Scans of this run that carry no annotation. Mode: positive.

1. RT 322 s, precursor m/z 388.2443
(96.092,5)
(112.089,5)
(125.085,15)
(140.089,6)
(176.151,5)
(179.134,100)
(180.136,5)
(181.147,6)
(183.127,5)
(187.123,11)
(187.938,5)
(207.131,35)
(209.074,6)
(209.148,90)
(210.153,5)
(217.107,5)
(226.174,5)
(238.178,4)
(304.192,88)
(305.199,20)
(306.211,6)
(307.209,5)
(316.200,6)
(334.208,19)
(335.205,6)
(352.220,12)
(370.229,13)
(388.245,10)

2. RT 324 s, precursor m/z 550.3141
(179.136,25)
(181.078,8)
(207.132,23)
(209.149,57)
(210.152,8)
(215.123,9)
(225.106,10)
(242.135,9)
(251.172,16)
(304.194,37)
(306.214,8)
(334.212,11)
(352.221,8)
(394.230,13)
(412.236,10)
(418.238,13)
(436.247,28)
(454.263,17)
(467.286,15)
(474.750,8)
(496.272,28)
(497.273,8)
(514.286,100)
(515.303,20)
(516.295,10)
(532.306,25)
(533.314,13)
(550.315,32)

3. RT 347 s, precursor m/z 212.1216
(98.065,3)
(114.105,3)
(125.082,100)
(126.085,8)
(127.102,4)
(131.964,4)
(132.952,9)
(137.052,4)
(138.138,3)
(144.103,3)
(153.055,3)
(153.078,10)
(154.958,3)
(159.073,3)
(166.960,8)
(167.106,3)
(168.970,2)
(169.072,4)
(183.091,3)
(184.125,4)
(190.971,2)
(195.028,3)
(195.093,24)
(195.170,2)
(196.097,3)
(202.981,2)
(205.024,3)
(210.141,3)

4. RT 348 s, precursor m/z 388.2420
(110.075,9)
(114.067,8)
(142.101,9)
(157.145,9)
(179.134,52)
(180.137,13)
(181.112,9)
(181.151,18)
(186.089,13)
(190.075,8)
(199.128,18)
(207.138,34)
(209.146,51)
(211.162,14)
(226.177,8)
(238.176,33)
(239.178,10)
(253.072,9)
(269.191,9)
(272.195,9)
(304.190,100)
(305.198,19)
(307.217,12)
(322.704,8)
(326.171,10)
(334.207,12)
(354.238,9)
(371.107,9)

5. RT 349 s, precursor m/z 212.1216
(95.069,2)
(105.047,3)
(121.084,3)
(123.089,4)
(125.082,100)
(126.084,10)
(132.066,4)
(136.101,2)
(137.081,3)
(153.078,20)
(166.960,5)
(167.138,2)
(182.915,2)
(184.973,4)
(190.966,2)
(195.093,48)
(196.093,5)
(197.101,3)
(202.988,4)
(207.152,3)

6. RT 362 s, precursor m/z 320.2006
(96.094,5)
(98.067,13)
(110.057,5)
(112.102,5)
(121.076,4)
(126.066,6)
(128.082,6)
(129.081,5)
(131.058,5)
(137.087,6)
(142.085,5)
(153.087,5)
(155.097,7)
(164.092,5)
(178.156,5)
(193.122,5)
(198.100,5)
(216.117,11)
(233.147,53)
(234.154,7)
(255.151,5)
(256.917,5)
(261.145,100)
(262.155,5)
(275.175,7)
(292.951,5)
(303.161,8)
(320.202,35)

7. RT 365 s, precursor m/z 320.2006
(98.068,5)
(107.059,5)
(110.081,3)
(113.114,2)
(134.070,4)
(135.084,5)
(143.072,3)
(150.067,2)
(155.097,7)
(159.095,3)
(163.101,2)
(168.105,2)
(173.082,2)
(174.073,3)
(186.109,3)
(188.125,9)
(216.124,17)
(217.130,2)
(233.150,35)
(234.150,4)
(260.166,4)
(261.147,100)
(262.153,11)
(263.156,3)
(280.149,2)
(303.169,10)
(304.174,4)
(320.203,32)

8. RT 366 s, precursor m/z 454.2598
(115.096,4)
(120.093,5)
(136.073,100)
(145.103,4)
(198.126,5)
(225.146,5)
(229.152,6)
(245.151,24)
(256.175,4)
(257.151,12)
(268.127,20)
(269.127,5)
(273.144,4)
(274.148,5)
(275.163,9)
(286.167,5)
(288.911,4)
(292.196,4)
(304.195,24)
(305.196,4)
(334.211,4)
(370.214,19)
(381.211,5)
(400.225,5)
(401.232,5)
(403.220,4)
(418.232,5)
(454.258,5)

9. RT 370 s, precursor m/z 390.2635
(125.081,10)
(127.098,12)
(136.073,12)
(179.134,41)
(180.136,7)
(181.150,42)
(183.164,7)
(207.133,25)
(208.136,5)
(209.148,100)
(210.152,8)
(211.161,47)
(228.191,10)
(238.176,86)
(239.185,15)
(240.191,6)
(268.127,7)
(304.191,31)
(305.195,10)
(306.211,67)
(307.211,10)
(318.212,10)
(334.209,7)
(336.227,14)
(354.241,11)
(355.225,5)
(372.244,11)
(388.245,13)

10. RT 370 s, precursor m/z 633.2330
(136.074,94)
(137.079,5)
(253.146,2)
(268.132,100)
(269.104,3)
(269.136,16)
(306.218,2)
(390.260,2)

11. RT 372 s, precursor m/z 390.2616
(127.097,11)
(136.074,19)
(179.132,50)
(180.133,8)
(181.149,55)
(182.155,8)
(183.131,6)
(183.162,7)
(207.130,30)
(209.148,96)
(210.152,10)
(211.164,46)
(212.168,6)
(222.148,5)
(228.192,7)
(238.177,100)
(239.180,17)
(268.131,14)
(304.193,35)
(306.208,87)
(307.210,18)
(316.200,6)
(318.213,8)
(334.208,7)
(336.220,14)
(355.236,5)
(370.230,8)
(388.254,13)

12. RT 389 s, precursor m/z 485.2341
(119.051,7)
(136.076,22)
(143.095,9)
(161.105,7)
(196.093,7)
(197.105,6)
(223.145,7)
(225.107,100)
(226.117,14)
(227.110,6)
(239.159,6)
(243.119,38)
(243.149,7)
(244.126,8)
(256.111,6)
(286.136,6)
(286.221,6)
(290.147,8)
(298.083,9)
(299.082,7)
(332.002,6)
(375.810,9)
(378.704,6)
(396.273,6)
(396.426,7)
(426.757,8)
(442.310,7)
(470.201,8)

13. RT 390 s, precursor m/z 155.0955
(98.954,7)
(99.103,9)
(100.079,7)
(127.097,21)
(127.122,6)
(129.083,6)
(137.085,5)
(153.083,9)
(155.095,100)

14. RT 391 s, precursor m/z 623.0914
(269.961,4)
(287.974,4)
(289.972,5)
(291.964,4)
(331.984,11)
(333.979,4)
(351.992,8)
(353.990,5)
(394.007,21)
(414.016,13)
(416.010,13)
(456.029,16)
(458.027,5)
(476.038,17)
(478.034,33)
(479.037,4)
(540.056,84)
(541.058,10)
(558.068,29)
(559.071,4)
(623.090,100)

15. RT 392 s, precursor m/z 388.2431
(125.082,10)
(127.097,14)
(136.081,6)
(179.134,55)
(180.136,5)
(181.151,30)
(183.166,9)
(206.154,5)
(207.131,32)
(208.130,5)
(209.148,100)
(211.165,22)
(226.170,5)
(228.194,6)
(238.179,57)
(239.176,6)
(304.195,59)
(305.196,13)
(306.209,68)
(307.210,8)
(316.190,9)
(318.221,5)
(334.210,11)
(336.222,18)
(352.216,6)
(370.227,16)
(372.237,6)
(388.241,10)

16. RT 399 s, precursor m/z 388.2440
(112.048,5)
(125.086,6)
(127.097,6)
(139.097,8)
(179.133,60)
(181.150,51)
(198.131,5)
(206.144,6)
(207.130,52)
(208.134,10)
(209.145,61)
(210.152,7)
(211.162,21)
(216.142,10)
(238.175,27)
(240.189,11)
(253.062,6)
(304.195,100)
(305.193,14)
(306.207,61)
(318.201,5)
(334.210,18)
(335.206,12)
(352.223,7)
(354.236,10)
(370.228,11)
(372.248,7)
(384.199,6)

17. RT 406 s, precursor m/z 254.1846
(98.069,11)
(109.109,2)
(122.106,3)
(125.081,10)
(127.097,3)
(151.100,4)
(153.095,2)
(155.095,14)
(166.149,2)
(167.133,27)
(177.000,2)
(192.109,2)
(194.149,3)
(195.130,100)
(196.133,22)
(197.137,3)
(254.186,13)

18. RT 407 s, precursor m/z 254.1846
(98.068,6)
(125.082,8)
(154.088,3)
(155.093,4)
(167.132,26)
(168.127,2)
(194.147,5)
(195.131,100)
(196.134,14)
(237.160,3)
(254.182,10)

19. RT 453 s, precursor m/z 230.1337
(97.088,7)
(112.086,8)
(113.086,7)
(116.087,6)
(121.090,5)
(126.072,8)
(131.079,7)
(137.080,7)
(137.117,8)
(138.063,5)
(138.084,6)
(138.118,11)
(141.071,17)
(158.919,7)
(159.086,12)
(159.103,8)
(166.972,6)
(183.123,5)
(183.147,5)
(184.123,52)
(184.978,5)
(185.122,10)
(186.965,7)
(204.971,7)
(212.122,10)
(212.964,6)
(214.130,5)
(230.133,100)

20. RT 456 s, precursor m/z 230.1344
(109.083,8)
(110.078,10)
(113.082,11)
(115.092,11)
(116.085,11)
(125.106,9)
(132.098,7)
(137.123,8)
(138.116,10)
(139.105,21)
(140.101,9)
(141.077,13)
(155.096,7)
(159.089,11)
(165.920,6)
(166.116,17)
(166.961,11)
(167.100,14)
(183.986,6)
(184.125,100)
(184.179,7)
(184.977,7)
(185.132,8)
(202.980,7)
(212.124,7)
(213.125,7)
(217.953,8)
(230.132,73)

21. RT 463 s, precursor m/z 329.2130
(109.114,5)
(110.078,9)
(127.098,100)
(128.079,6)
(128.098,9)
(129.108,7)
(130.094,5)
(145.069,6)
(149.071,11)
(155.096,58)
(156.093,19)
(164.074,6)
(169.149,22)
(170.068,7)
(170.153,7)
(175.129,10)
(193.128,7)
(197.115,9)
(197.144,20)
(225.181,5)
(233.063,7)
(236.100,6)
(249.118,6)
(255.190,6)
(267.169,5)
(272.183,8)
(283.170,8)
(311.213,6)

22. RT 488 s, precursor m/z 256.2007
(98.061,13)
(99.083,2)
(99.093,2)
(124.114,10)
(127.093,6)
(136.078,3)
(152.110,19)
(168.153,3)
(169.136,59)
(170.138,7)
(196.117,2)
(197.132,100)
(198.136,13)
(211.163,3)
(239.153,5)

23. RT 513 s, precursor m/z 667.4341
(110.072,27)
(120.080,30)
(127.092,28)
(136.075,32)
(155.085,50)
(169.100,25)
(169.138,37)
(183.152,83)
(187.113,35)
(197.133,71)
(198.136,29)
(201.129,27)
(209.115,30)
(211.150,32)
(215.145,32)
(226.125,70)
(226.157,24)
(227.114,31)
(244.136,40)
(254.156,45)
(268.168,25)
(272.169,100)
(311.219,61)
(329.191,92)
(330.191,24)
(368.242,44)
(396.242,27)
(539.332,38)

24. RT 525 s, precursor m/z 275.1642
(95.092,3)
(105.082,6)
(111.095,3)
(114.058,3)
(117.058,4)
(119.067,4)
(120.084,30)
(130.071,11)
(132.060,4)
(132.084,100)
(133.089,12)
(136.088,3)
(146.062,4)
(158.098,5)
(178.094,22)
(179.092,4)
(185.135,3)
(186.100,4)
(192.065,3)
(213.107,3)
(229.141,5)
(229.164,3)
(230.103,3)
(231.120,8)
(232.126,4)
(259.119,6)
(260.109,3)
(273.195,3)

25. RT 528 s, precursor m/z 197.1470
(100.079,10)
(110.066,3)
(112.031,2)
(124.116,33)
(125.116,2)
(126.087,4)
(127.091,4)
(137.072,5)
(141.144,10)
(152.111,5)
(152.131,3)
(153.071,10)
(153.115,2)
(154.079,100)
(155.082,6)
(169.140,21)
(170.147,3)
(180.108,5)
(182.089,15)
(183.096,3)

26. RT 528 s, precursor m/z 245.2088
(95.082,4)
(109.079,5)
(125.077,4)
(129.072,8)
(132.086,3)
(141.069,18)
(143.079,6)
(144.085,81)
(145.088,10)
(148.079,4)
(151.129,52)
(152.131,10)
(155.086,12)
(158.100,8)
(160.080,10)
(161.086,6)
(179.126,3)
(181.106,17)
(182.098,4)
(183.121,3)
(185.087,6)
(197.135,100)
(198.139,26)
(199.150,4)
(200.092,4)
(202.094,16)
(205.102,5)
(243.143,16)

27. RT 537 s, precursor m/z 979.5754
(183.161,7)
(226.126,17)
(233.158,7)
(244.131,9)
(264.144,7)
(314.182,100)
(315.186,36)
(326.178,12)
(348.087,15)
(384.127,13)
(401.214,8)
(407.236,8)
(434.219,15)
(435.224,8)
(436.267,8)
(437.275,9)
(533.280,8)
(544.272,8)
(588.327,19)
(644.371,13)
(645.369,14)
(717.369,9)
(878.461,13)
(879.490,9)
(917.533,12)
(918.510,8)
(958.565,8)
(976.538,8)

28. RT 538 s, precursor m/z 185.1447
(95.050,4)
(95.090,5)
(98.062,7)
(112.077,5)
(112.115,99)
(113.042,19)
(113.124,14)
(114.096,100)
(115.106,10)
(119.024,5)
(120.084,6)
(122.094,7)
(124.094,5)
(127.129,5)
(128.068,14)
(134.946,4)
(136.072,5)
(140.112,79)
(141.118,7)
(143.062,6)
(150.103,6)
(157.088,5)
(157.141,16)
(166.055,6)
(168.081,6)
(169.029,5)
(182.088,5)
(183.096,7)

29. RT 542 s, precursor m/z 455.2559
(102.059,14)
(118.089,15)
(136.081,19)
(156.069,14)
(167.160,34)
(181.102,100)
(181.139,19)
(182.093,19)
(183.121,43)
(183.156,16)
(188.073,22)
(195.156,42)
(197.135,22)
(205.109,14)
(209.101,41)
(223.153,35)
(227.115,18)
(229.132,27)
(230.131,23)
(235.115,14)
(245.115,15)
(246.142,14)
(253.134,16)
(261.132,17)
(281.126,22)
(310.223,15)
(338.153,16)
(380.172,22)

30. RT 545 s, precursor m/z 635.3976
(136.068,5)
(181.103,2)
(183.158,3)
(195.121,6)
(199.116,3)
(209.102,2)
(211.154,5)
(217.127,41)
(218.132,5)
(268.179,2)
(294.192,2)
(296.176,8)
(297.173,2)
(314.185,100)
(315.189,13)
(316.188,3)
(348.088,5)
(391.253,3)
(419.246,6)
(427.274,3)
(617.359,3)

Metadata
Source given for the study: Colostethus panamansis
Instrument: maXis
Extract: ethyl acetate
Medium: R2A broth
Setting: dorsal skin
Dataset: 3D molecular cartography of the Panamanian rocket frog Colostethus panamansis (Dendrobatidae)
